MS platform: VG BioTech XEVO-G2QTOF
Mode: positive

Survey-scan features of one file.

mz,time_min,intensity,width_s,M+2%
911.259,2.79,3.3e2,1,-
402.572,2.80,4.5e2,2,-
705.160,2.80,4.1e2,2,-
181.047,2.80,4.1e2,3,-
192.064,2.80,3.8e2,2,-
159.090,2.80,3.5e2,2,-
708.183,2.80,6.4e2,2,-
146.061,2.81,6.2e2,3,-
181.051,2.81,3.9e2,2,-
914.275,2.81,4.3e2,1,-
565.237,2.81,3.8e2,1,-
518.147,2.81,3.6e2,1,-
355.087,2.82,3.6e2,1,-
181.086,2.82,4.7e2,2,-
565.247,2.82,3.3e2,1,-
413.145,2.82,3.5e2,1,-
708.211,2.82,3.9e2,1,-
402.576,2.83,3.8e2,1,-
747.167,2.83,3.6e2,2,-
137.058,2.83,4.1e2,1,-
913.258,2.83,3.5e2,2,-
913.290,2.83,7.1e2,1,-
337.083,2.83,4.3e2,1,-
693.186,2.83,3.9e2,2,-
516.109,2.83,3.5e2,1,-
726.230,2.83,7.0e2,1,-
660.156,2.84,4.4e2,1,-
693.199,2.84,3.8e2,1,-
736.166,2.84,5.2e2,1,-
516.126,2.84,6.9e2,1,-
454.172,2.84,5.2e2,1,-
356.104,2.84,3.8e2,1,-
660.182,2.84,3.3e2,1,-
487.113,2.85,4.4e2,2,-
469.104,2.85,3.4e2,0,-
337.089,2.85,7.4e2,2,-
499.138,2.85,4.5e2,2,-
712.216,2.85,3.9e2,1,-
499.119,2.85,6.4e2,2,-
1415.383,2.85,4.6e2,2,-
723.179,2.85,3.9e2,1,-
356.110,2.85,3.4e2,3,-
706.166,2.85,6.5e2,2,-
735.653,2.86,5.5e2,4,-
1418.387,2.86,8.0e2,3,-
693.176,2.86,3.7e2,0,-
250.144,2.86,3.4e2,1,-
660.171,2.86,4.4e2,1,-
1416.390,2.86,4.2e2,1,-
737.166,2.86,3.5e2,0,-
469.116,2.86,3.5e2,1,-
487.120,2.86,7.6e2,3,-
344.111,2.86,6.6e2,2,-
341.064,2.86,4.9e2,1,-
712.196,2.86,4.2e2,2,-
660.183,2.86,4.0e2,2,-
345.121,2.86,3.3e2,0,-
1418.404,2.87,9.0e2,2,-
1419.373,2.87,3.5e2,1,-
723.163,2.87,4.0e2,2,-
1090.761,2.87,3.9e2,1,-
659.163,2.87,3.5e2,1,-
1416.372,2.87,4.6e2,3,-
177.054,2.87,8.4e2,1,-
142.085,2.87,6.9e2,3,-
705.149,2.87,6.7e2,1,-
516.113,2.87,5.1e2,1,-
1415.370,2.88,6.5e2,2,-
517.115,2.88,4.1e2,1,-
518.142,2.88,3.9e2,1,-
736.657,2.88,3.9e2,1,-
736.140,2.88,3.6e2,2,-
499.128,2.88,3.7e2,2,-
693.214,2.88,6.0e2,1,-
163.075,2.88,4.4e2,1,-
735.150,2.88,4.1e2,2,-
190.085,2.88,3.3e2,1,-
711.227,2.88,5.9e2,1,-
1417.422,2.88,4.8e2,2,-
487.125,2.88,9.1e2,1,-
516.131,2.88,7.7e2,1,-
736.154,2.88,6.2e2,3,-
243.138,2.88,3.9e2,2,-
296.064,2.88,3.7e2,1,-
747.165,2.89,5.3e2,2,-
693.185,2.89,6.0e2,1,-
355.113,2.89,5.9e2,1,-
726.210,2.90,5.0e2,1,-
487.108,2.90,4.0e2,1,-
339.053,2.90,4.5e2,1,-
266.152,2.90,9.2e2,1,-
1417.375,2.90,6.9e2,1,-
517.121,2.90,6.7e2,1,-
594.254,2.90,4.9e2,2,-
355.108,2.91,4.6e2,1,-
487.127,2.91,7.8e2,1,-
295.066,2.91,5.5e2,1,-
692.201,2.91,7.6e2,1,-
402.577,2.92,3.5e2,3,-
774.213,2.92,5.0e2,1,-
295.056,2.92,5.8e2,3,-
705.149,2.93,5.2e2,1,-
266.160,2.93,6.3e2,1,-
711.215,2.93,3.3e2,1,-
163.042,2.93,6.6e2,1,-
128.950,2.93,3.5e2,2,-
629.158,2.94,8.1e2,1,-
773.235,2.94,5.1e2,1,-
707.198,2.94,8.5e2,1,-
692.192,2.94,7.1e2,2,-
707.166,2.94,6.9e2,1,-
141.959,2.94,3.6e2,2,-
169.976,2.94,3.3e2,3,-
705.162,2.95,7.6e2,1,-
163.032,2.95,5.1e2,1,-
242.139,2.95,4.9e2,2,-
387.147,2.95,5.0e2,1,-
447.105,2.95,3.7e2,1,-
629.143,2.95,3.7e2,1,-
747.164,2.95,3.3e2,1,-
705.153,2.95,4.9e2,1,-
393.055,2.96,5.2e2,2,-
628.173,2.96,8.6e2,2,-
353.081,2.96,7.4e2,1,-
327.113,2.96,4.0e2,1,-
337.092,2.97,7.9e2,2,-
396.132,2.97,4.1e2,2,-
708.200,2.97,4.1e2,1,-
370.094,2.97,3.9e2,1,-
353.094,2.97,8.2e2,2,-
110.019,2.97,5.1e2,2,-
139.039,2.97,5.0e2,3,-
135.043,2.97,5.0e2,2,-
705.171,2.97,4.7e2,1,-
129.054,2.97,3.3e2,2,-
515.118,2.97,5.9e2,1,-
692.203,2.97,3.9e2,1,-
157.048,2.97,3.7e2,2,-
327.107,2.97,4.5e2,2,-
613.182,2.97,3.5e2,1,-
179.033,2.98,5.3e2,3,-
354.086,2.98,3.7e2,1,-
710.172,2.98,3.3e2,2,-
337.086,2.98,6.5e2,0,-
130.964,2.98,3.5e2,1,-
387.147,2.99,8.4e2,1,-
710.210,2.99,6.7e2,1,-
354.093,2.99,3.6e2,2,-
291.087,2.99,3.3e2,2,-
515.108,2.99,3.3e2,1,-
577.161,2.99,3.4e2,1,-
594.259,2.99,6.3e2,1,-
595.169,2.99,5.1e2,3,-
128.950,2.99,4.4e2,2,-
594.244,2.99,4.3e2,2,-
613.171,2.99,6.3e2,1,-
628.146,2.99,3.4e2,1,-
595.157,3.00,4.2e2,2,-
179.036,3.00,4.1e2,1,-
614.182,3.00,3.7e2,1,-
341.145,3.00,3.3e2,2,-
111.019,3.00,4.1e2,2,-
707.171,3.00,5.3e2,2,-
613.175,3.00,5.4e2,0,-
691.201,3.00,4.5e2,1,-
707.189,3.01,6.9e2,1,-
515.108,3.01,3.4e2,1,-
365.141,3.01,5.0e2,2,-
181.046,3.01,4.5e2,1,-
265.153,3.02,5.2e2,1,-
181.055,3.02,4.1e2,1,-
169.978,3.02,3.8e2,2,-
149.074,3.02,8.0e2,2,-
365.133,3.02,3.3e2,2,-
515.118,3.03,4.8e2,1,-
347.125,3.03,4.6e2,2,-
517.136,3.03,5.7e2,1,-
710.210,3.03,5.1e2,1,-
261.127,3.03,3.9e2,2,-
627.152,3.03,3.4e2,1,-
130.158,3.03,6.3e2,3,-
515.111,3.04,4.4e2,1,-
130.966,3.04,4.6e2,1,-
560.607,3.05,5.0e2,0,-
374.079,3.05,3.7e2,1,-
374.070,3.05,3.9e2,1,-
736.668,3.05,4.2e2,1,-
551.629,3.05,4.1e2,1,-
394.057,3.06,8.4e2,1,-
728.158,3.06,5.3e2,1,-
1117.215,3.06,9.1e2,1,-
401.169,3.06,7.6e2,1,-
551.125,3.06,7.7e2,7,-
728.188,3.06,4.4e2,1,-
353.198,3.06,4.3e2,1,-
499.127,3.06,4.0e2,1,-
544.131,3.06,3.8e2,1,-
401.162,3.06,9.5e2,1,-
561.113,3.06,7.4e2,1,-
543.638,3.06,4.1e2,1,-
